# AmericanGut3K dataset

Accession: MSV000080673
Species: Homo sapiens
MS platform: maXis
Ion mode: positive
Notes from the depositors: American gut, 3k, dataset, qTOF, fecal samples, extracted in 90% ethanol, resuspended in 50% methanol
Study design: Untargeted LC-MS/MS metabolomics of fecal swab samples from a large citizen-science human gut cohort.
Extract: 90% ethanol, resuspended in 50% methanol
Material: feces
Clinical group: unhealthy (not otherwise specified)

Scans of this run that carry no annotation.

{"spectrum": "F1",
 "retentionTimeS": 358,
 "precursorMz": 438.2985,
 "msms": {"438.2933": 10000,"266.2849": 4688,"413.2679": 3735,"420.2899": 3589,"395.2578": 3113,"379.2039": 2563,"364.2616": 2124,"155.0193": 1758,"297.3727": 1758,"177.1570": 1538,"199.1548": 1501,"436.3384": 1392,"175.1610": 1355,"284.2950": 1282,"134.1148": 1245,"251.0253": 1208,"259.1696": 1172,"317.1892": 1135,"78.0422": 1099,"213.1280": 1062,"300.2584": 1062,"317.0082": 1062,"87.0535": 1025,"204.1485": 1025,"369.1608": 1025,"423.3013": 1025,"83.0834": 989,"97.0690": 989,"112.0742": 989,"131.0679": 989,"401.2899": 989,"155.1063": 952,"183.1136": 916,"259.2039": 916,"285.3053": 916,"171.0783": 879}}

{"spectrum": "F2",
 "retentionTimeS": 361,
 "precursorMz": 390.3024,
 "msms": {"390.3028": 10000,"354.2874": 1779,"388.3256": 1078,"176.1146": 997,"116.0649": 862,"149.1264": 862,"241.2779": 809,"262.2281": 809,"316.2083": 809,"145.1043": 755,"177.1060": 728,"370.2938": 728,"84.0805": 701,"266.1837": 674,"325.2507": 674,"135.0756": 647,"322.2433": 647,"137.0976": 620,"255.1715": 620,"331.2571": 620,"81.0718": 593,"111.9703": 593,"148.0445": 566,"317.2523": 566,"207.1780": 539,"281.1021": 512,"358.2928": 512,"373.2659": 512,"235.1668": 458,"248.1756": 458,"125.0919": 431,"311.2084": 431,"336.2727": 431}}

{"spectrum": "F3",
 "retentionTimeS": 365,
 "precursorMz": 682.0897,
 "msms": {"133.0865": 10000,"682.0920": 7031,"89.0600": 6064,"680.4284": 5781,"177.1120": 5029,"680.1031": 4126,"188.1066": 3218,"291.2368": 2688,"623.3312": 2656,"679.9405": 2625,"124.0796": 2593,"117.0918": 2438,"209.1210": 2250,"210.1166": 2156,"85.1024": 2094,"247.2002": 2063,"679.4309": 2063,"676.7440": 1875,"231.0425": 1813,"595.3334": 1813,"232.1251": 1750,"165.0893": 1687,"245.1435": 1687,"375.2060": 1687,"131.0664": 1656,"678.3939": 1625,"144.0776": 1594,"253.1383": 1562,"331.1747": 1562,"295.1738": 1531,"335.2571": 1531,"221.1396": 1500,"610.3495": 1500,"674.4227": 1469,"166.0889": 1438,"287.1640": 1406}}

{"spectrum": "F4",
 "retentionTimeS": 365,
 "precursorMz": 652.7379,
 "msms": {"652.7333": 10000,"89.0588": 8589,"133.0867": 7988,"177.1104": 6270,"650.7502": 4929,"291.2311": 4092,"651.0781": 3494,"144.0740": 3396,"407.2064": 3135,"247.2071": 3086,"495.2514": 3062,"165.0927": 2703,"649.4092": 2607,"131.0727": 2129,"361.8892": 1962,"451.2361": 1962,"175.0958": 1866,"393.2160": 1818,"80.0538": 1770,"147.0816": 1770,"258.1471": 1698,"166.0918": 1627,"647.0535": 1603,"232.1356": 1578,"604.0217": 1578,"645.4055": 1555,"646.7123": 1555,"102.0666": 1531,"248.2096": 1459,"645.0883": 1388,"363.1891": 1364,"481.2686": 1364,"287.1462": 1316,"650.4304": 1316,"135.0812": 1220,"292.2347": 1220}}

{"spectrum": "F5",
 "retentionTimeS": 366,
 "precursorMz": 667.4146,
 "msms": {"133.0848": 10000,"667.4049": 8691,"177.1113": 7842,"89.0589": 6777,"407.2041": 3044,"665.4245": 2903,"144.0787": 2583,"451.2262": 2583,"495.2576": 2372,"276.1559": 2336,"254.1420": 2283,"210.1190": 2247,"155.0999": 2070,"265.1645": 2070,"291.2314": 2000,"247.2041": 1964,"146.0949": 1929,"665.7543": 1929,"287.1411": 1823,"664.4585": 1558,"121.0650": 1433,"333.2161": 1381,"363.1810": 1381,"124.0838": 1362,"221.1385": 1362,"661.4155": 1345,"311.2077": 1327,"659.7471": 1310,"166.0888": 1256,"311.7171": 1256,"617.8483": 1256,"232.1363": 1239,"619.3463": 1239,"652.4017": 1239,"333.7167": 1204,"660.0775": 1186}}

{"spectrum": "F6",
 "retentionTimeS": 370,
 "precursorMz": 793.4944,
 "msms": {"791.4999": 10000,"790.9984": 8986,"133.0856": 3595,"89.0588": 2319,"247.2036": 1619,"221.1406": 1279,"291.2328": 1248,"789.5205": 1017,"177.1133": 935,"121.0642": 898,"166.0908": 833,"782.9914": 708,"451.2299": 701,"407.2062": 684,"243.1527": 673,"265.1641": 629,"87.0427": 571,"292.2380": 548,"124.0809": 517,"309.1893": 514,"363.1779": 514,"165.0941": 493,"782.4827": 486,"227.2023": 476,"117.0918": 469,"495.2610": 463,"144.0770": 453,"335.2591": 446,"131.0694": 429,"790.0156": 422,"155.1010": 408,"595.3333": 395,"147.0807": 391,"485.2936": 371,"790.5377": 361,"127.1479": 357}}

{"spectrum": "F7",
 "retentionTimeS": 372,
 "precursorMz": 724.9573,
 "msms": {"724.9597": 10000,"133.0864": 5093,"89.0591": 3367,"722.9832": 3269,"722.4818": 2554,"177.1138": 2275,"227.2018": 1676,"247.2060": 1624,"291.2309": 1378,"723.4388": 1094,"221.1370": 993,"87.0452": 937,"716.4428": 787,"121.0658": 703,"716.9532": 698,"407.2049": 675,"451.2404": 667,"117.0918": 644,"134.0886": 644,"131.0692": 638,"85.1001": 591,"721.4461": 591,"248.2083": 554,"144.0783": 534,"714.4752": 534,"199.1266": 520,"287.1454": 492,"127.1474": 473,"147.0782": 461,"717.4489": 458,"495.2573": 436,"713.9659": 425,"178.1194": 408,"309.1898": 399,"539.2870": 394,"551.3087": 385}}

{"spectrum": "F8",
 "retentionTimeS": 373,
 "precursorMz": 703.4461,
 "msms": {"227.2015": 10000,"703.4445": 4316,"89.0600": 2839,"133.0851": 2484,"177.1111": 1655,"228.2027": 1344,"700.9674": 1140,"700.4633": 989,"247.2043": 901,"87.0434": 851,"685.4760": 815,"221.1395": 776,"121.0635": 719,"291.2322": 657,"694.9341": 605,"701.4756": 457,"407.2042": 449,"147.0794": 439,"243.1514": 405,"694.4330": 402,"175.0982": 397,"131.0672": 361,"265.1634": 358,"691.9584": 356,"451.2375": 327,"199.1258": 317,"144.0771": 309,"165.0923": 301,"85.1021": 298,"309.1849": 254,"363.1717": 247,"149.0965": 244,"155.1006": 244,"330.7404": 244,"292.2371": 241,"695.4214": 241}}

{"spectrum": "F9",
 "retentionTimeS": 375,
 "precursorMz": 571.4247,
 "msms": {"227.2011": 10000,"228.2048": 2078,"553.3939": 1628,"133.0870": 1383,"89.0598": 1273,"571.4219": 911,"562.3490": 627,"177.1120": 624,"554.3974": 552,"221.1402": 481,"247.2068": 430,"291.2332": 430,"121.0659": 350,"555.4048": 305,"562.8500": 223,"134.0890": 220,"127.1495": 210,"146.0954": 203}}

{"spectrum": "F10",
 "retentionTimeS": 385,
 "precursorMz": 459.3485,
 "msms": {"165.0901": 10000,"442.3250": 1721,"315.1824": 1556,"441.3225": 1392,"133.0872": 1323,"459.3530": 818,"121.0652": 750,"166.0939": 608,"177.1117": 568,"352.2863": 477,"196.0630": 454,"457.3662": 403,"291.2259": 369,"247.1987": 358,"316.1786": 352,"111.1173": 318,"209.1123": 318,"151.0749": 312,"289.2590": 312,"135.0783": 301,"457.2768": 301,"149.1323": 295,"337.1628": 284,"93.0658": 250,"304.2394": 233,"138.1011": 216,"227.1298": 216,"120.0091": 204}}

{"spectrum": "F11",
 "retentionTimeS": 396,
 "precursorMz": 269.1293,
 "msms": {"239.1167": 10000,"269.1279": 3894,"209.1096": 2261,"202.1001": 2211,"228.1117": 1809,"216.1138": 1759,"237.1247": 1683,"218.1104": 1356,"251.1129": 1256,"229.1154": 1181,"230.1167": 1130,"177.9889": 1105,"197.1024": 1080,"242.2405": 980,"201.0934": 930,"170.0903": 905,"132.0666": 854,"187.0724": 854,"174.0669": 829,"183.0959": 804,"221.0988": 804,"233.1160": 804,"165.0684": 779,"175.0742": 779,"96.0281": 754,"181.0720": 754,"210.1135": 754,"194.0817": 678,"220.1016": 653,"255.0756": 628,"176.0532": 603,"232.0998": 603,"243.0812": 603,"210.1515": 578,"223.1171": 553,"230.8610": 553}}

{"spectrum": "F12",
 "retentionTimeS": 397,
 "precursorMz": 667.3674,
 "msms": {"667.3652": 10000,"607.3491": 2380,"665.3882": 1989,"427.2784": 1451,"487.3079": 1176,"547.3349": 1023,"608.3433": 965,"321.2455": 798,"664.3717": 638,"548.3358": 501,"545.3367": 479,"89.0581": 414,"175.1476": 414,"649.7465": 348,"488.3101": 341,"250.1787": 334,"168.1024": 312,"90.0627": 305,"355.2779": 305,"664.5664": 305,"82.0744": 298,"177.1094": 298,"575.2490": 298,"605.3763": 290,"131.0845": 276,"239.1543": 276,"589.2748": 276,"605.3279": 276,"135.1232": 269,"615.1225": 269,"150.1391": 261,"232.1349": 261,"261.1834": 261,"352.2549": 261,"484.3130": 261,"546.3213": 254}}

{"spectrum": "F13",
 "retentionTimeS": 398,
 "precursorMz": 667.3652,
 "msms": {"667.3664": 10000,"607.3441": 2917,"547.3269": 1783,"665.3837": 1619,"487.3033": 1035,"605.3676": 838,"427.2846": 748,"665.4783": 682,"608.3708": 559,"664.4771": 493,"488.3118": 477,"89.0620": 452,"322.1982": 427,"664.6005": 419,"367.2665": 403,"489.3135": 403,"664.3820": 386,"131.0821": 337,"325.2752": 329,"551.7979": 320,"160.1227": 312,"188.1082": 312,"105.0724": 304,"609.3605": 296,"261.2170": 288,"133.0837": 279,"175.1486": 279,"247.2131": 279,"413.3432": 279,"486.3264": 279,"528.1192": 279,"545.3318": 279,"291.2260": 271,"371.1111": 271,"425.3210": 271,"119.0843": 263}}

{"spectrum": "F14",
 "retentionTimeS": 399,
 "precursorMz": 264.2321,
 "msms": {"264.2323": 10000,"179.1475": 1617,"81.0341": 989,"218.0718": 628,"164.1051": 455,"107.0919": 424,"141.1037": 424,"151.1531": 377,"79.0426": 283,"123.0766": 267}}

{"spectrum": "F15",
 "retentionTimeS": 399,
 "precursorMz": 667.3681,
 "msms": {"667.3677": 10000,"607.3492": 1818,"665.3920": 1716,"605.3626": 1412,"547.3198": 1405,"487.3088": 986,"545.3484": 737,"608.3518": 689,"427.2803": 649,"149.1363": 581,"663.4841": 453,"485.3301": 439,"664.4752": 412,"367.2517": 385,"425.3018": 351,"232.1323": 345,"242.2125": 345,"491.3465": 345,"283.2455": 304,"544.3189": 304,"664.3628": 304,"177.1079": 284,"285.2523": 277,"285.8207": 277,"664.4243": 277,"615.4051": 264,"286.2238": 257,"546.3346": 257,"89.0623": 250,"125.0810": 250,"156.0797": 250,"606.5517": 250,"175.1453": 243,"454.3583": 243,"607.0104": 243,"340.1532": 237}}

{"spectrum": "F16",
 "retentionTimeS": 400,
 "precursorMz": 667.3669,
 "msms": {"667.3669": 10000,"665.3885": 4011,"607.3464": 2915,"547.3218": 2335,"487.3068": 1587,"608.3483": 1288,"427.2946": 1238,"488.3074": 848,"485.3351": 659,"149.1300": 638,"548.3212": 549,"227.1287": 499,"546.3465": 489,"663.4870": 489,"665.4985": 489,"605.3756": 479,"545.3423": 469,"283.2655": 429,"412.2874": 429,"134.1029": 409,"189.1664": 399,"514.1822": 379,"585.3600": 379,"631.8941": 379,"444.7595": 359,"80.0542": 349,"663.1044": 339,"134.0894": 329,"277.2029": 329,"486.8007": 329,"609.3531": 329,"170.1090": 319,"183.1002": 319,"442.2708": 319,"520.8624": 319,"171.1519": 309}}

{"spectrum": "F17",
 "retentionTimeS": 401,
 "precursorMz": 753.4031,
 "msms": {"753.4070": 10000,"357.2812": 3462,"751.4243": 2299,"693.3907": 2194,"633.3572": 1198,"694.3833": 918,"513.3113": 892,"133.0898": 795,"514.3154": 673,"573.3398": 656,"749.4745": 647,"453.2824": 629,"358.2797": 612,"117.0932": 507,"166.0835": 507,"574.3644": 498,"248.2192": 481,"750.4106": 481,"750.5293": 463,"693.2762": 454,"439.3131": 446,"634.3760": 446,"451.3198": 437,"147.1197": 402,"691.3828": 393,"689.3829": 376,"263.2122": 367,"692.3904": 358,"566.3314": 350,"224.1311": 332,"253.2188": 332,"511.3277": 332,"571.3445": 332,"749.9326": 332,"475.8073": 323,"750.4918": 323}}

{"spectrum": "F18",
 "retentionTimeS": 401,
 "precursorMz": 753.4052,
 "msms": {"357.2787": 10000,"753.4064": 7144,"358.2834": 5601,"751.4199": 1995,"693.3789": 1654,"633.3610": 1216,"359.2838": 989,"511.3564": 803,"453.2899": 731,"573.3524": 713,"201.1648": 701,"264.2009": 701,"694.3835": 683,"133.1032": 677,"195.1413": 665,"215.1766": 659,"514.3185": 611,"247.1686": 587,"275.2007": 557,"149.1325": 509,"207.1409": 509,"574.3493": 503,"631.3797": 497,"311.2756": 455,"393.2709": 432,"692.3994": 432,"691.3925": 425,"147.1167": 419,"751.5044": 419,"131.0859": 396,"163.1482": 389,"513.3223": 384,"634.3679": 384,"311.1490": 378,"751.5512": 378,"160.1212": 371}}

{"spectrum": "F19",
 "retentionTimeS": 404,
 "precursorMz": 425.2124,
 "msms": {"425.2159": 10000,"365.1842": 1079,"283.3107": 848,"281.1471": 751,"366.1993": 751,"197.1193": 616,"327.1417": 597,"95.0901": 540,"177.1686": 520,"217.1154": 520,"308.1955": 501,"324.3181": 482,"293.2138": 443,"81.0689": 424,"175.1490": 424,"373.1960": 424,"111.1161": 405,"125.0574": 405,"135.0786": 405,"158.0906": 405,"330.1989": 405,"423.3224": 405,"227.1432": 366,"407.3079": 366,"423.3515": 366,"325.3303": 347,"423.2914": 347,"85.0301": 327,"262.2259": 327,"365.2682": 308}}

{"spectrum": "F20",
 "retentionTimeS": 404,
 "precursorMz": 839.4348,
 "msms": {"839.4393": 10000,"837.4694": 2617,"779.4248": 2289,"539.3362": 1648,"780.4219": 1014,"719.3901": 977,"299.1372": 865,"133.0866": 783,"599.3630": 760,"659.3770": 753,"835.4490": 709,"540.3387": 641,"599.3279": 604,"537.3523": 567,"781.4196": 567,"337.2891": 537,"657.3968": 522,"479.3213": 432,"778.4681": 432,"247.2094": 388,"827.4590": 365,"660.3692": 350,"823.1376": 343,"836.4412": 336,"159.0812": 313,"457.3300": 313,"777.4288": 313,"119.0835": 306,"595.8893": 306,"173.1344": 298,"836.5673": 291,"144.0832": 283,"522.2728": 283,"717.4142": 283,"742.3397": 283,"166.0828": 276}}

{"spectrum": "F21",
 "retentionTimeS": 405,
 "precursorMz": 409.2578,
 "msms": {"409.2623": 10000,"407.2784": 1908,"349.2349": 1555,"145.1037": 1222,"407.3195": 889,"350.2309": 759,"132.1410": 704,"161.0739": 648,"237.2207": 630,"220.1704": 555,"352.2982": 537,"109.0987": 518,"207.2131": 518,"251.0776": 518,"350.2161": 518,"165.1644": 482,"407.3726": 482,"277.2094": 463,"97.1002": 444,"137.1336": 444,"278.2470": 444,"295.1698": 426,"407.2181": 426,"79.0511": 389,"155.1281": 389,"236.1998": 370,"133.9753": 352,"371.2266": 352,"379.0439": 352,"123.1128": 333,"83.0868": 315,"334.8280": 315,"337.2894": 296}}

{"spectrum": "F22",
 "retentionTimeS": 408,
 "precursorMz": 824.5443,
 "msms": {"824.5453": 10000,"133.0806": 763,"764.4163": 717,"821.9893": 590,"481.2611": 543,"199.1479": 520,"768.4972": 497,"803.5612": 497,"595.3458": 486,"212.1495": 474,"256.2326": 474,"510.2583": 474,"313.2839": 462,"371.2246": 451,"554.8006": 439,"822.5281": 439,"637.7273": 428,"803.4271": 428,"820.5545": 428,"763.3642": 405,"372.3140": 393,"365.1858": 381,"513.2946": 381,"187.1108": 370,"227.2006": 370,"621.8497": 370,"821.2332": 370,"363.6830": 358,"676.8888": 358,"821.4904": 358,"381.2953": 347,"354.2927": 335,"734.7874": 335,"756.4642": 335,"163.1296": 324,"189.1587": 324}}

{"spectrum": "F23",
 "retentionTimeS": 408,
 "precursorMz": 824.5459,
 "msms": {"824.5477": 10000,"256.2401": 537,"822.4283": 456,"583.3124": 436,"133.0840": 426,"709.4470": 426,"699.4287": 416,"822.5129": 406,"645.4141": 395,"765.4540": 385,"569.3046": 375,"765.3966": 375,"227.1958": 365,"269.1712": 365,"133.1016": 335,"763.4189": 335,"822.0137": 335,"107.0860": 324,"136.0777": 324,"394.2924": 324,"494.2959": 324,"171.1080": 314,"215.1074": 314,"255.2508": 314,"299.2636": 314,"455.1698": 314,"731.5041": 314,"749.5132": 314,"816.0292": 314,"87.0438": 304,"187.1331": 304,"248.0546": 304,"329.1811": 304,"441.7535": 304,"595.3401": 304,"464.2779": 294}}

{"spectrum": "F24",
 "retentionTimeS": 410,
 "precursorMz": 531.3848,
 "msms": {"531.3865": 10000,"529.3334": 2360,"203.0811": 419,"110.1067": 397,"80.0545": 386,"363.1712": 364,"210.1268": 353,"261.2009": 353,"287.1270": 353,"344.0864": 353,"206.1479": 342,"349.2949": 342,"442.3228": 331,"476.1277": 331,"151.1029": 320,"135.0986": 309,"251.1954": 309,"263.1789": 309,"521.8044": 309,"473.2625": 298,"221.2223": 287,"399.2801": 287,"243.1458": 276,"320.1991": 276,"465.3370": 276,"474.3183": 276,"413.0256": 265,"475.3045": 265,"221.1944": 254,"294.2452": 254,"390.9919": 254,"469.3598": 254,"529.2516": 254,"179.1178": 243,"217.0281": 243,"415.2449": 243}}

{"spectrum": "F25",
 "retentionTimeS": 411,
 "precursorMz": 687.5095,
 "msms": {"255.2320": 10000,"256.2343": 1646,"687.5109": 1162,"669.4728": 720,"133.0855": 674,"89.0584": 396,"670.4927": 396,"685.4078": 323,"333.2102": 301,"163.1556": 232}}

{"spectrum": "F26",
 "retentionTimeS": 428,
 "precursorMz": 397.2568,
 "msms": {"397.2589": 10000,"287.2789": 726,"243.1727": 664,"395.2945": 664,"81.0704": 623,"135.1169": 602,"208.1460": 602,"189.1634": 581,"79.0530": 540,"229.1933": 498,"131.0840": 436,"175.1479": 436,"269.1913": 436,"381.3117": 436,"137.1315": 415,"147.1165": 394,"161.1268": 353}}

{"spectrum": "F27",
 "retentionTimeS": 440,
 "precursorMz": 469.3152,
 "msms": {"469.3123": 10000,"283.2643": 1377,"133.0887": 771,"287.2731": 666,"149.1328": 514,"172.9928": 484,"196.1373": 484,"243.1710": 469,"449.3784": 469,"92.8854": 454,"466.2566": 454,"95.0841": 439,"98.0315": 439,"466.5424": 439,"111.1178": 424,"241.1376": 424,"303.0099": 424,"219.1053": 393,"343.1114": 378,"347.2442": 378,"221.1377": 363,"301.2436": 363,"452.3228": 363,"467.2354": 363,"203.1764": 348,"466.4097": 333,"467.5413": 333,"83.0827": 318,"171.0113": 318,"466.9960": 318,"155.0823": 303,"413.3505": 303,"424.7334": 303,"467.2975": 303,"421.3535": 287,"109.1034": 257}}

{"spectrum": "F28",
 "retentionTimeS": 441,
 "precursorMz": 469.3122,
 "msms": {"469.3155": 10000,"284.2614": 671,"283.2610": 651,"133.0876": 491,"251.8443": 471,"412.3170": 381,"407.2365": 371,"85.0037": 361,"421.3482": 361,"167.0611": 341,"229.1580": 341,"113.1341": 311,"171.0145": 311,"97.1008": 301,"279.1842": 291,"290.2901": 291,"422.3559": 291,"185.1307": 281,"288.2123": 281,"300.0841": 271,"323.2630": 271,"210.1153": 260,"297.2278": 260,"322.3025": 260,"149.1263": 251,"240.8020": 240,"382.2717": 240,"439.8357": 240,"337.2440": 230,"173.1505": 220,"245.1479": 220,"283.2345": 210,"434.1964": 210,"121.1013": 200,"287.1379": 200,"145.1059": 190}}

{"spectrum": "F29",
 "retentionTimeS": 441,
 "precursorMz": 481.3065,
 "msms": {"481.3069": 10000,"479.3384": 2222,"283.2632": 1666,"171.1376": 1438,"187.1481": 1177,"109.1032": 1144,"147.1143": 1144,"357.1828": 1013,"477.6825": 1013,"209.0905": 915,"123.1141": 850,"199.1711": 850,"407.3754": 850,"473.3822": 817,"223.0809": 784,"239.1353": 784,"421.2400": 751,"479.4139": 751,"380.1782": 686,"196.2064": 654,"384.3229": 654,"398.2216": 621,"478.3316": 621,"177.1147": 588,"203.1243": 555,"434.3687": 555}}

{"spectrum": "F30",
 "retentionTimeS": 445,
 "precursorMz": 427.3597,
 "msms": {"165.0923": 10000,"427.3542": 8869,"425.2860": 7385,"83.0785": 1818,"411.1845": 1648,"137.1329": 1591,"267.0815": 1591,"366.2829": 1591,"411.3320": 1591,"322.3214": 1534,"247.2519": 1478,"306.9287": 1478,"121.0489": 1420,"173.1161": 1420,"336.3276": 1420,"425.3492": 1364,"179.1818": 1307,"360.2355": 1250,"246.2165": 1193,"187.1072": 1137,"195.0418": 1137,"273.0783": 1137,"301.2144": 1137,"240.0259": 1080,"370.3053": 1080,"151.0456": 1023,"189.1253": 1023,"191.1072": 1023,"386.1165": 1023}}

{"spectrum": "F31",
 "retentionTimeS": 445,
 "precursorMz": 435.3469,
 "msms": {"98.9837": 10000,"377.2645": 3752,"123.0435": 1776,"417.3271": 1078,"283.2592": 818,"133.0945": 718,"127.1512": 659,"237.1620": 659,"117.0021": 638,"366.2370": 638,"197.1955": 559,"137.1311": 539,"312.1560": 539,"415.2929": 519,"418.3588": 519,"131.0845": 499,"159.0027": 499,"378.2820": 499,"267.1758": 479,"87.0258": 459,"339.3018": 459,"123.1189": 419,"207.1395": 399,"387.3495": 399,"400.3277": 399,"219.1288": 379,"375.2469": 359,"419.3376": 359,"107.0842": 339,"389.3532": 339,"401.2778": 339,"432.7552": 319}}

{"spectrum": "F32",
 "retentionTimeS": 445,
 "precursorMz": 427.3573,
 "msms": {"165.0904": 10000,"427.3596": 9604,"425.2903": 2412,"203.1095": 2310,"166.0941": 1477,"345.2806": 1389,"322.3157": 1038,"149.0941": 921,"93.0710": 789,"191.1051": 760,"137.1351": 643,"206.1323": 629,"301.2161": 629,"187.1107": 599,"189.1286": 599,"245.1512": 599,"359.2905": 599,"407.3406": 555,"301.1725": 541,"360.2892": 526,"220.1453": 497,"107.0885": 482,"135.0782": 482,"406.2751": 482,"137.0849": 468,"219.1395": 468,"245.2433": 468,"345.8001": 468,"165.0587": 439,"176.1213": 439,"329.2523": 439,"111.1183": 424,"323.3162": 424,"372.3081": 424,"179.0871": 409,"187.1454": 409}}

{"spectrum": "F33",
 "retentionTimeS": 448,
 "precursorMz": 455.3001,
 "msms": {"455.2994": 10000,"85.0304": 757,"147.0672": 688,"453.0198": 602,"453.3350": 568,"245.0784": 551,"165.0907": 533,"163.0958": 482,"179.1035": 482,"413.3247": 482,"452.2901": 482,"135.1168": 465,"393.1983": 465,"98.1065": 430,"368.7093": 430,"235.0306": 396,"123.1177": 344,"166.0971": 344,"435.3249": 344,"436.3447": 344,"173.1164": 327,"251.2381": 327,"405.3837": 327,"225.0741": 310,"333.2831": 293,"392.2855": 275}}

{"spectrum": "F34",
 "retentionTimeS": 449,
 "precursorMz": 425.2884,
 "msms": {"425.2904": 10000,"309.2906": 748,"146.1033": 604,"409.2990": 489,"389.2200": 461,"111.1189": 432,"120.0806": 403,"336.3298": 388,"119.0873": 360,"167.1166": 360,"256.2554": 345,"319.2969": 331,"355.2253": 331,"284.8100": 302,"384.7457": 302,"423.3606": 302,"86.0971": 288,"315.2291": 288,"400.1916": 259,"187.1485": 230,"301.1341": 230}}

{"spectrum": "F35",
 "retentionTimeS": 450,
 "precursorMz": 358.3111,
 "msms": {"358.3112": 10000,"97.0996": 1024,"192.1819": 1024,"279.2313": 1024,"97.0666": 994,"168.8740": 965,"228.7707": 936,"127.1000": 848,"245.0962": 848,"299.2393": 818,"341.2898": 818,"137.1349": 789,"154.1292": 731,"311.1292": 731,"327.9151": 731,"286.1479": 673,"81.0704": 643,"310.3153": 614,"311.3108": 526,"325.1759": 526}}

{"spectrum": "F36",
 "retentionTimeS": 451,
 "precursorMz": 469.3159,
 "msms": {"469.3128": 10000,"467.3302": 1124,"411.3179": 843,"466.5291": 828,"123.1130": 695,"239.1534": 488,"151.1481": 444,"251.1742": 444,"93.0672": 399,"412.3350": 399,"151.0390": 370,"325.0118": 355,"86.0330": 340,"183.1453": 340,"309.2813": 340,"140.9587": 311,"175.1303": 311,"451.3771": 311,"335.0154": 266,"351.1967": 266,"467.2867": 266}}

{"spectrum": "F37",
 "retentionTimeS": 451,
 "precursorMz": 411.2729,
 "msms": {"411.2732": 10000,"409.2943": 992,"395.3217": 911,"189.1660": 804,"273.1891": 778,"98.9850": 751,"212.1177": 751,"409.3300": 751,"270.3090": 643,"368.2668": 617,"224.2137": 590,"275.2777": 590,"130.0510": 563,"369.3742": 563,"294.2073": 536,"273.0249": 509,"149.0963": 456,"227.2049": 456,"393.3573": 456,"128.1034": 429}}

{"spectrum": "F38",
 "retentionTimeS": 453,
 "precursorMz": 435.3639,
 "msms": {"98.9838": 10000,"116.9939": 1722,"283.2650": 1186,"204.1783": 783,"375.2717": 760,"198.0184": 739,"284.2592": 693,"159.0605": 671,"137.1233": 649,"181.1557": 649,"279.2357": 649,"95.0828": 515,"400.3320": 492,"433.3582": 470,"264.8519": 447,"377.2492": 425,"435.3620": 425,"255.2296": 403,"422.2806": 403,"149.0970": 380,"374.3038": 358}}

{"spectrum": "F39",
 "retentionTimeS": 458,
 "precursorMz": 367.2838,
 "msms": {"367.2815": 10000,"147.1162": 1049,"177.0581": 1029,"151.1434": 823,"97.1046": 782,"365.2885": 761,"365.3841": 741,"286.1122": 720,"253.0910": 494,"139.0586": 473,"161.1283": 453,"233.2326": 453,"365.1351": 432,"273.2534": 329}}

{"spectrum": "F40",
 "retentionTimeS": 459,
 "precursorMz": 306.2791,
 "msms": {"306.2778": 10000,"137.0997": 895,"304.2688": 746,"195.1785": 721,"81.0323": 671,"304.3048": 647,"149.1328": 622,"98.0593": 597,"262.2351": 597,"165.1120": 497,"259.8758": 497,"222.2284": 448}}
